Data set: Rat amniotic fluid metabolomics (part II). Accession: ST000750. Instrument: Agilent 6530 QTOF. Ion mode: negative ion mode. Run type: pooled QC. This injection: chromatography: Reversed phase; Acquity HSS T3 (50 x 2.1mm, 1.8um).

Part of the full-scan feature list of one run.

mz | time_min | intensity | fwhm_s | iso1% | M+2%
207.836 | 19.48 | 2.3e3 | 55 | - | -
681.345 | 19.48 | 1.5e3 | 4 | - | -
427.213 | 19.49 | 1.5e3 | 9 | - | -
279.866 | 19.49 | 1.5e3 | 18 | - | -
205.840 | 19.50 | 2.3e3 | 55 | - | -
215.870 | 19.50 | 1.6e3 | 27 | - | -
471.242 | 19.51 | 4.5e3 | 18 | - | -
580.325 | 19.52 | 4.8e3 | 5 | 37 | 11
145.928 | 19.53 | 1.9e3 | 139 | - | -
225.066 | 19.55 | 3.6e3 | 154 | - | -
134.893 | 19.56 | 2.9e3 | 5 | - | -
403.210 | 19.57 | 2.6e3 | 10 | 25 | -
311.223 | 19.58 | 4.4e3 | 5 | 21 | -
371.197 | 19.59 | 2.3e3 | 13 | 28 | 39
627.375 | 19.60 | 2.9e3 | 5 | 37 | -
459.273 | 19.60 | 1.7e3 | 5 | 31 | -
248.963 | 19.61 | 1.7e3 | 17 | - | -
351.217 | 19.61 | 3.3e3 | 10 | - | -
377.236 | 19.63 | 4.1e3 | 6 | - | -
134.890 | 19.63 | 2.8e3 | 16 | - | -
361.235 | 19.63 | 1.8e3 | 8 | - | -
243.197 | 19.64 | 2.1e3 | 7 | 21 | -
528.264 | 19.65 | 7.7e3 | 56 | - | -
513.296 | 19.65 | 2.2e3 | 4 | 36 | -
242.944 | 19.66 | 6.2e3 | 255 | - | -
164.927 | 19.66 | 4.7e3 | 687 | - | -
523.328 | 19.66 | 2.9e3 | 5 | 42 | -
232.915 | 19.66 | 2.0e3 | 26 | - | -
343.248 | 19.66 | 1.8e3 | 4 | - | -
277.144 | 19.66 | 3.2e3 | 6 | 21 | -
239.082 | 19.66 | 1.9e3 | 11 | - | -
411.204 | 19.67 | 4.5e3 | 6 | 29 | 14
333.207 | 19.67 | 2.0e3 | 10 | - | -
427.214 | 19.68 | 1.6e3 | 16 | - | -
498.931 | 19.70 | 6.1e3 | 19 | 16 | 9
433.281 | 19.70 | 3.6e3 | 4 | 30 | -
233.861 | 19.70 | 1.5e3 | 12 | - | -
233.155 | 19.71 | 1.0e4 | 5 | 18 | -
239.165 | 19.71 | 1.0e4 | 5 | 16 | -
453.286 | 19.71 | 3.5e3 | 5 | - | -
